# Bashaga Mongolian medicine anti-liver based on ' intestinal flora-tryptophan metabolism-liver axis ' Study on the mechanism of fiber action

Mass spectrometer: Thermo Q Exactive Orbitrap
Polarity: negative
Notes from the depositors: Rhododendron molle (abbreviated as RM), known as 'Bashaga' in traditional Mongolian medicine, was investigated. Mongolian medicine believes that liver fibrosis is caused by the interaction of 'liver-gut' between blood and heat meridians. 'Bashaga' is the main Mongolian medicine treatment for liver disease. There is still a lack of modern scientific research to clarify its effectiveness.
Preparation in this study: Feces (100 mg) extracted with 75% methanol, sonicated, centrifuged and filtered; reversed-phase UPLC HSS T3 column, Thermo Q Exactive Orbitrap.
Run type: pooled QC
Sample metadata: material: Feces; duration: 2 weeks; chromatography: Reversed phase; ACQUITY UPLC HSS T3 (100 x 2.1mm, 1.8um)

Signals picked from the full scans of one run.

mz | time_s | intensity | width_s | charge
285.0553 | 170 | 2.1e5 | 6 | -
303.1563 | 170 | 2.0e5 | 15 | -
395.1713 | 170 | 1.7e5 | 9 | -
261.0077 | 170 | 1.6e5 | 11 | -
293.1511 | 170 | 1.5e5 | 15 | -
201.0223 | 170 | 1.5e5 | 11 | -
166.0502 | 170 | 1.5e5 | 19 | -
321.0652 | 170 | 1.5e5 | 17 | -
635.2757 | 170 | 1.4e5 | 9 | -
269.0782 | 170 | 1.3e5 | 11 | -
238.0720 | 170 | 1.3e5 | 19 | -
397.2232 | 170 | 1.2e5 | 9 | -
159.0308 | 170 | 1.1e5 | 15 | -
309.1460 | 170 | 9.2e4 | 21 | -
228.0876 | 170 | 9.0e4 | 28 | -
246.0443 | 170 | 8.5e4 | 15 | -
229.0716 | 170 | 8.5e4 | 30 | -
265.1195 | 170 | 8.1e4 | 11 | -
148.0395 | 170 | 8.0e4 | 19 | -
290.0709 | 170 | 7.8e4 | 17 | -
222.0769 | 170 | 7.6e4 | 34 | -
319.0495 | 170 | 7.4e4 | 19 | -
285.1458 | 170 | 7.2e4 | 21 | -
287.0596 | 170 | 6.9e4 | 19 | -
337.1410 | 170 | 6.5e4 | 11 | -
212.0926 | 170 | 6.3e4 | 17 | -
314.1727 | 170 | 6.1e4 | 9 | -
102.9476 | 170 | 4.6e4 | 11 | -
179.0343 | 173 | 3.5e5 | 9 | -
284.1142 | 173 | 3.1e5 | 11 | -
297.0663 | 173 | 2.8e5 | 9 | -
254.0671 | 173 | 2.3e5 | 13 | -
227.0560 | 173 | 1.5e5 | 21 | -
215.0494 | 173 | 1.1e5 | 11 | -
210.0404 | 173 | 1.1e5 | 9 | -
284.1619 | 173 | 9.0e4 | 9 | -
259.0285 | 173 | 7.5e4 | 21 | -
242.1033 | 173 | 6.8e4 | 32 | -
224.0199 | 173 | 6.8e4 | 11 | -
310.0937 | 173 | 6.5e4 | 25 | -
218.1112 | 173 | 6.5e4 | 13 | -
112.0392 | 173 | 4.5e4 | 9 | -
276.0992 | 175 | 4.2e5 | 6 | -
145.0488 | 175 | 3.9e5 | 15 | -
323.1616 | 175 | 3.9e5 | 9 | -
383.0921 | 175 | 3.2e5 | 15 | 1
187.0606 | 175 | 3.0e5 | 21 | -
232.1091 | 175 | 2.7e5 | 6 | -
263.0676 | 175 | 2.6e5 | 6 | -
230.9966 | 175 | 2.0e5 | 13 | -
356.0472 | 175 | 1.8e5 | 19 | -
198.0767 | 175 | 1.6e5 | 25 | -
273.0441 | 175 | 1.5e5 | 9 | -
225.0765 | 175 | 1.2e5 | 17 | -
283.0938 | 175 | 1.1e5 | 21 | -
326.2088 | 175 | 9.7e4 | 9 | -
153.0185 | 175 | 9.0e4 | 9 | -
146.9650 | 175 | 8.8e4 | 17 | -
181.0712 | 175 | 8.6e4 | 17 | -
146.0238 | 175 | 8.3e4 | 15 | -
275.0599 | 175 | 7.5e4 | 19 | -
293.0786 | 175 | 7.0e4 | 11 | -
327.1110 | 175 | 6.4e4 | 13 | -
243.0335 | 175 | 5.9e4 | 9 | -
361.1620 | 175 | 5.8e4 | 9 | -
195.1133 | 175 | 5.7e4 | 11 | -
303.1356 | 175 | 5.4e4 | 9 | -
185.0813 | 175 | 5.0e4 | 11 | -
341.0628 | 177 | 2.9e5 | 11 | -
203.0921 | 177 | 2.7e5 | 11 | -
175.0969 | 177 | 2.6e5 | 11 | -
147.0112 | 177 | 1.6e5 | 9 | -
153.8677 | 177 | 1.6e5 | 25 | -
197.8074 | 177 | 1.2e5 | 6 | -
350.0889 | 177 | 1.1e5 | 13 | -
155.8648 | 177 | 1.1e5 | 23 | -
232.1187 | 177 | 1.1e5 | 9 | -
322.1050 | 177 | 9.8e4 | 13 | -
295.1666 | 177 | 9.7e4 | 9 | -
352.1043 | 177 | 9.5e4 | 11 | -
195.8104 | 177 | 8.3e4 | 11 | -
327.1205 | 177 | 6.2e4 | 15 | -
486.2572 | 177 | 6.1e4 | 9 | -
260.1041 | 179 | 2.8e5 | 6 | -
264.0878 | 179 | 2.5e5 | 11 | -
277.1230 | 179 | 1.2e5 | 11 | -
261.1244 | 179 | 1.2e5 | 11 | -
263.1404 | 179 | 7.7e4 | 9 | -
243.8993 | 179 | 7.7e4 | 13 | -
317.0702 | 179 | 4.7e4 | 28 | -
243.1713 | 181 | 5.3e5 | 8 | -
536.2076 | 181 | 3.8e5 | 8 | -
301.1295 | 181 | 3.0e5 | 21 | 1
409.2812 | 181 | 2.5e5 | 13 | -
472.2769 | 181 | 2.3e5 | 11 | -
226.1082 | 181 | 2.1e5 | 11 | -
665.2824 | 181 | 2.1e5 | 11 | -
227.1036 | 181 | 1.5e5 | 8 | -
290.1694 | 181 | 1.4e5 | 15 | -
485.1125 | 181 | 1.4e5 | 13 | -
245.1029 | 181 | 1.3e5 | 28 | -
332.0781 | 181 | 1.3e5 | 13 | -
123.0441 | 181 | 1.3e5 | 13 | -
325.1849 | 181 | 1.1e5 | 23 | -
389.0914 | 181 | 1.0e5 | 8 | -
335.2078 | 181 | 9.9e4 | 19 | -
347.0807 | 181 | 9.7e4 | 32 | -
391.1067 | 181 | 8.3e4 | 11 | -
330.0658 | 181 | 7.8e4 | 15 | -
261.0806 | 181 | 7.2e4 | 19 | -
321.1100 | 181 | 7.2e4 | 19 | -
266.1036 | 181 | 7.1e4 | 8 | -
345.0652 | 181 | 6.5e4 | 13 | -
287.1252 | 181 | 6.2e4 | 13 | -
137.8908 | 181 | 5.5e4 | 36 | -
385.1078 | 181 | 5.4e4 | 13 | -
333.1014 | 183 | 4.8e5 | 13 | -
149.0267 | 183 | 4.8e5 | 6 | -
176.0345 | 183 | 4.5e5 | 13 | -
257.1031 | 183 | 4.3e5 | 27 | -
350.9685 | 183 | 4.1e5 | 6 | -
287.9607 | 183 | 4.0e5 | 8 | -
425.1029 | 183 | 3.9e5 | 11 | -
289.1117 | 183 | 3.6e5 | 11 | -
161.0472 | 183 | 3.5e5 | 8 | -
461.1854 | 183 | 3.3e5 | 11 | -
279.0908 | 183 | 3.1e5 | 8 | -
271.0474 | 183 | 3.0e5 | 8 | -
281.0704 | 183 | 2.8e5 | 8 | -
455.1019 | 183 | 2.6e5 | 11 | -
248.0562 | 183 | 2.5e5 | 11 | -
337.0390 | 183 | 2.5e5 | 13 | -
295.0856 | 183 | 2.4e5 | 8 | -
277.0754 | 183 | 2.4e5 | 11 | -
289.9985 | 183 | 2.1e5 | 8 | -
339.1118 | 183 | 2.1e5 | 8 | -
441.1223 | 183 | 2.1e5 | 8 | -
291.0237 | 183 | 2.1e5 | 8 | -
289.0755 | 183 | 2.0e5 | 13 | -
467.1944 | 183 | 2.0e5 | 11 | -
324.9453 | 183 | 2.0e5 | 8 | -
247.0645 | 183 | 1.9e5 | 25 | -
308.0780 | 183 | 1.8e5 | 11 | -
349.0963 | 183 | 1.8e5 | 21 | -
213.0763 | 183 | 1.7e5 | 34 | -
259.0724 | 183 | 1.6e5 | 13 | -
189.1126 | 183 | 1.5e5 | 19 | -
194.0453 | 183 | 1.4e5 | 25 | -
483.0960 | 183 | 1.4e5 | 8 | -
337.0963 | 183 | 1.3e5 | 19 | -
335.0805 | 183 | 1.2e5 | 15 | -
233.0487 | 183 | 1.2e5 | 11 | -
459.1696 | 183 | 1.0e5 | 15 | -
496.2667 | 183 | 5.8e4 | 11 | -
305.1066 | 185 | 5.0e5 | 13 | -
333.1346 | 185 | 4.9e5 | 8 | -
467.0653 | 185 | 3.8e5 | 11 | -
539.1716 | 185 | 2.1e5 | 8 | -
134.0600 | 185 | 1.7e5 | 6 | -
357.2143 | 185 | 1.4e5 | 8 | -
330.2036 | 185 | 1.4e5 | 11 | -
300.1931 | 185 | 1.3e5 | 15 | -
299.0709 | 185 | 1.3e5 | 15 | -
433.1141 | 185 | 1.2e5 | 17 | -
333.0651 | 185 | 7.6e4 | 21 | -
377.1250 | 187 | 3.6e5 | 11 | -
296.6171 | 187 | 3.4e5 | 11 | -
435.2057 | 187 | 2.6e5 | 19 | -
201.0763 | 187 | 2.2e5 | 19 | -
261.0882 | 187 | 2.1e5 | 8 | -
175.0604 | 187 | 2.1e5 | 13 | -
394.1141 | 187 | 2.0e5 | 8 | -
391.1983 | 187 | 1.8e5 | 15 | -
315.0904 | 187 | 1.5e5 | 36 | -
240.0878 | 187 | 1.2e5 | 13 | -
255.0874 | 190 | 5.1e5 | 13 | -
287.0961 | 190 | 4.8e5 | 19 | 1
365.1274 | 190 | 4.1e5 | 8 | -
366.8876 | 190 | 3.7e5 | 13 | -
197.1177 | 190 | 3.5e5 | 8 | -
368.8844 | 190 | 3.2e5 | 11 | -
277.1559 | 190 | 3.1e5 | 17 | -
323.1170 | 190 | 2.5e5 | 30 | -
417.1589 | 190 | 2.0e5 | 19 | -
233.1392 | 190 | 2.0e5 | 8 | -
321.1464 | 190 | 1.8e5 | 13 | -
179.0706 | 190 | 1.5e5 | 8 | -
294.0986 | 190 | 1.5e5 | 25 | -
295.1300 | 190 | 1.2e5 | 15 | -
361.1870 | 190 | 1.1e5 | 11 | -
220.0611 | 192 | 4.4e5 | 11 | -
241.0716 | 192 | 3.5e5 | 15 | -
361.1416 | 192 | 2.2e5 | 11 | -
223.0607 | 192 | 8.1e4 | 13 | -
265.1058 | 194 | 4.8e5 | 8 | -
133.0648 | 194 | 4.7e5 | 8 | -
264.9446 | 194 | 4.3e5 | 11 | -
295.1218 | 194 | 3.1e5 | 11 | -
209.0850 | 194 | 2.9e5 | 8 | -
437.0911 | 194 | 2.5e5 | 8 | -
135.0440 | 194 | 2.4e5 | 15 | -
123.0440 | 194 | 1.3e5 | 6 | -
280.1192 | 194 | 1.2e5 | 11 | -
359.1716 | 194 | 6.8e4 | 21 | -
343.0855 | 196 | 5.1e5 | 19 | -
427.2337 | 196 | 5.0e5 | 19 | 1
381.2283 | 196 | 4.8e5 | 11 | -
261.1344 | 196 | 4.5e5 | 25 | -
253.1079 | 196 | 4.1e5 | 8 | -
473.3235 | 196 | 3.2e5 | 8 | -
243.1710 | 196 | 3.0e5 | 8 | -
423.0755 | 196 | 2.8e5 | 11 | -
262.0719 | 196 | 2.8e5 | 19 | -
461.1485 | 196 | 2.6e5 | 13 | -
323.0806 | 196 | 2.6e5 | 11 | -
631.2409 | 196 | 2.5e5 | 11 | -
329.0698 | 196 | 2.3e5 | 11 | -
289.1118 | 196 | 2.2e5 | 8 | -
291.1815 | 196 | 2.0e5 | 21 | -
665.2831 | 196 | 2.0e5 | 15 | -
353.1971 | 196 | 1.9e5 | 15 | -
317.1604 | 196 | 1.8e5 | 27 | -
247.1185 | 196 | 1.8e5 | 11 | -
161.9127 | 196 | 1.8e5 | 13 | -
215.1284 | 196 | 1.4e5 | 19 | -
261.1707 | 196 | 1.3e5 | 15 | -
313.1294 | 196 | 1.2e5 | 34 | -
367.1761 | 196 | 1.2e5 | 19 | -
459.1317 | 196 | 1.2e5 | 17 | -
303.6067 | 196 | 1.0e5 | 13 | -
196.0609 | 196 | 9.9e4 | 15 | -
333.1919 | 198 | 4.7e5 | 11 | -
275.1501 | 198 | 3.8e5 | 11 | -
254.1033 | 198 | 3.6e5 | 11 | -
321.1014 | 198 | 3.6e5 | 13 | -
591.2823 | 198 | 3.3e5 | 8 | -
377.2181 | 198 | 3.1e5 | 21 | -
239.0920 | 198 | 3.1e5 | 11 | -
482.2872 | 198 | 3.0e5 | 11 | -
424.2192 | 198 | 2.6e5 | 17 | -
283.0858 | 198 | 2.5e5 | 15 | -
196.0067 | 198 | 2.4e5 | 11 | -
132.0444 | 198 | 2.4e5 | 6 | -
221.0850 | 198 | 1.9e5 | 11 | -
373.0961 | 198 | 1.9e5 | 15 | -
303.1813 | 198 | 1.9e5 | 27 | -
315.1449 | 198 | 1.9e5 | 25 | -
151.0390 | 198 | 1.7e5 | 15 | -
464.2767 | 198 | 1.7e5 | 11 | -
325.0958 | 198 | 1.6e5 | 13 | -
505.2657 | 198 | 1.5e5 | 15 | -
447.2053 | 198 | 1.2e5 | 19 | -
217.1441 | 198 | 1.1e5 | 17 | -
132.8991 | 198 | 9.3e4 | 38 | -
231.1235 | 200 | 4.9e5 | 17 | -
853.5762 | 200 | 4.8e5 | 8 | -
949.6693 | 200 | 4.4e5 | 6 | -
224.0924 | 200 | 4.4e5 | 19 | -
431.1742 | 200 | 4.0e5 | 25 | -
319.2126 | 200 | 4.0e5 | 15 | -
229.1079 | 200 | 3.8e5 | 19 | -
349.1325 | 200 | 3.4e5 | 25 | -
253.0713 | 200 | 3.4e5 | 13 | -
153.8676 | 200 | 3.4e5 | 15 | -
269.1033 | 200 | 2.3e5 | 13 | -
155.8646 | 200 | 2.3e5 | 15 | -
966.6599 | 200 | 2.3e5 | 6 | -
276.0854 | 200 | 2.2e5 | 11 | -
175.0967 | 200 | 2.1e5 | 21 | -
135.8937 | 200 | 2.0e5 | 49 | -
463.1641 | 200 | 2.0e5 | 19 | -
181.0135 | 200 | 1.9e5 | 11 | -
435.2600 | 200 | 1.7e5 | 30 | -
252.0335 | 200 | 1.7e5 | 13 | -
419.2286 | 200 | 1.7e5 | 13 | -
439.2922 | 200 | 1.5e5 | 15 | -
543.3177 | 200 | 1.5e5 | 30 | -
507.2805 | 200 | 1.3e5 | 8 | -
489.1796 | 200 | 1.2e5 | 32 | -
299.1136 | 200 | 1.1e5 | 21 | -
465.3046 | 200 | 1.0e5 | 40 | -
213.1128 | 200 | 7.5e4 | 32 | -
319.0858 | 202 | 5.3e5 | 11 | -
313.1658 | 202 | 5.2e5 | 23 | -
285.1344 | 202 | 4.7e5 | 32 | -
237.0802 | 202 | 4.2e5 | 17 | -
211.0970 | 202 | 3.9e5 | 8 | -
199.8044 | 202 | 3.6e5 | 13 | -
281.0702 | 202 | 3.2e5 | 11 | -
423.2965 | 202 | 3.1e5 | 13 | -
399.0839 | 202 | 3.1e5 | 8 | -
407.2654 | 202 | 2.9e5 | 13 | -
456.2824 | 202 | 2.7e5 | 11 | -
440.2861 | 202 | 2.6e5 | 11 | -
375.2025 | 202 | 2.6e5 | 19 | -
393.2864 | 202 | 2.4e5 | 8 | -
417.1200 | 202 | 2.3e5 | 19 | -
425.2185 | 202 | 2.3e5 | 19 | -
417.1955 | 202 | 2.1e5 | 13 | -
391.1409 | 202 | 2.1e5 | 21 | -
329.1607 | 202 | 2.0e5 | 40 | -
357.0647 | 202 | 1.9e5 | 15 | -
468.2472 | 202 | 1.9e5 | 15 | -
116.9196 | 202 | 1.7e5 | 11 | -
371.1713 | 202 | 1.3e5 | 32 | -
194.9053 | 202 | 1.0e5 | 27 | -
437.1479 | 202 | 9.9e4 | 17 | -
633.2937 | 202 | 9.9e4 | 23 | -
497.3123 | 204 | 5.0e5 | 21 | -
287.0926 | 204 | 4.5e5 | 11 | -
419.2111 | 204 | 4.4e5 | 19 | -
353.1272 | 204 | 4.2e5 | 15 | -
203.1283 | 204 | 4.0e5 | 17 | -
369.2284 | 204 | 3.4e5 | 30 | -
297.1341 | 204 | 3.1e5 | 30 | -
341.1032 | 204 | 2.6e5 | 13 | -
263.0961 | 204 | 2.6e5 | 11 | -
448.2816 | 204 | 2.5e5 | 8 | -
401.1269 | 204 | 1.8e5 | 15 | -
327.1451 | 204 | 1.5e5 | 34 | -
288.6196 | 204 | 1.4e5 | 32 | -
154.0612 | 204 | 1.1e5 | 61 | -
471.2427 | 206 | 4.1e5 | 15 | -
268.0648 | 206 | 3.8e5 | 8 | -
453.2975 | 206 | 2.6e5 | 8 | -
171.1017 | 206 | 2.1e5 | 17 | -
204.0295 | 206 | 2.0e5 | 11 | -
494.2881 | 206 | 1.3e5 | 8 | -
515.3229 | 206 | 1.2e5 | 17 | -
530.2541 | 209 | 2.9e5 | 17 | -
347.2076 | 209 | 2.7e5 | 17 | -
249.0802 | 209 | 2.5e5 | 13 | -
255.1237 | 209 | 2.5e5 | 25 | -
528.3259 | 209 | 2.3e5 | 19 | -
355.1763 | 209 | 2.1e5 | 34 | -
511.2912 | 209 | 2.0e5 | 21 | -
501.2169 | 209 | 2.0e5 | 32 | -
473.1850 | 209 | 2.0e5 | 32 | -
227.0668 | 209 | 1.7e5 | 15 | -
573.2733 | 209 | 1.5e5 | 23 | -
471.1694 | 209 | 1.5e5 | 25 | -
443.1744 | 209 | 1.2e5 | 13 | -
496.2401 | 209 | 1.0e5 | 17 | -
426.1879 | 209 | 9.7e4 | 19 | -
317.1067 | 211 | 5.1e5 | 19 | -
383.2078 | 211 | 5.0e5 | 32 | -
269.1395 | 211 | 4.8e5 | 28 | -
321.1819 | 211 | 4.5e5 | 8 | -
247.1548 | 211 | 4.0e5 | 15 | -
405.2494 | 211 | 4.0e5 | 28 | -
188.0345 | 211 | 3.5e5 | 11 | -
653.3381 | 211 | 3.5e5 | 8 | -
403.1425 | 211 | 3.4e5 | 25 | -
429.1585 | 211 | 3.3e5 | 23 | -
335.1170 | 211 | 3.3e5 | 32 | -
449.1849 | 211 | 3.0e5 | 23 | -
351.2176 | 211 | 2.8e5 | 19 | -
513.3073 | 211 | 2.7e5 | 21 | -
267.0912 | 211 | 2.7e5 | 17 | -
273.1345 | 211 | 2.6e5 | 21 | -
419.1847 | 211 | 2.4e5 | 19 | -
413.1640 | 211 | 2.3e5 | 17 | -
185.0812 | 211 | 2.2e5 | 13 | -
589.3040 | 211 | 2.1e5 | 13 | -
445.1534 | 211 | 2.0e5 | 27 | -
231.1598 | 211 | 1.9e5 | 11 | -
465.1794 | 211 | 1.9e5 | 30 | -
401.1639 | 211 | 1.8e5 | 19 | -
415.1418 | 211 | 1.7e5 | 15 | -
417.2497 | 211 | 1.7e5 | 17 | -
603.3213 | 211 | 1.6e5 | 19 | -
541.3014 | 211 | 1.5e5 | 21 | -
601.3053 | 211 | 1.5e5 | 24 | -
435.2390 | 211 | 1.4e5 | 19 | -
553.3020 | 211 | 1.3e5 | 21 | -
341.1604 | 211 | 1.3e5 | 26 | -
377.1973 | 211 | 1.3e5 | 13 | -
555.3537 | 211 | 1.2e5 | 28 | -
421.1531 | 213 | 4.2e5 | 23 | -
415.1796 | 213 | 3.7e5 | 17 | -
311.1502 | 213 | 3.5e5 | 17 | -
621.2935 | 213 | 2.8e5 | 8 | -
539.3226 | 213 | 2.7e5 | 26 | -
433.1900 | 213 | 2.6e5 | 21 | -
454.2664 | 213 | 2.6e5 | 30 | -
553.3387 | 213 | 2.5e5 | 17 | -
414.0805 | 213 | 2.4e5 | 9 | -
197.0811 | 213 | 2.4e5 | 15 | -
261.1131 | 213 | 2.4e5 | 15 | -
381.1587 | 213 | 2.3e5 | 21 | -
437.2212 | 213 | 2.2e5 | 15 | -
327.1813 | 213 | 2.2e5 | 26 | -
447.1692 | 213 | 2.0e5 | 27 | -
417.2129 | 213 | 2.0e5 | 21 | -
433.2441 | 213 | 1.9e5 | 21 | -
603.2830 | 213 | 1.8e5 | 8 | -
289.2022 | 213 | 1.8e5 | 13 | -
329.1235 | 213 | 1.8e5 | 8 | -
228.0746 | 213 | 1.7e5 | 19 | -
309.1348 | 213 | 1.6e5 | 38 | -
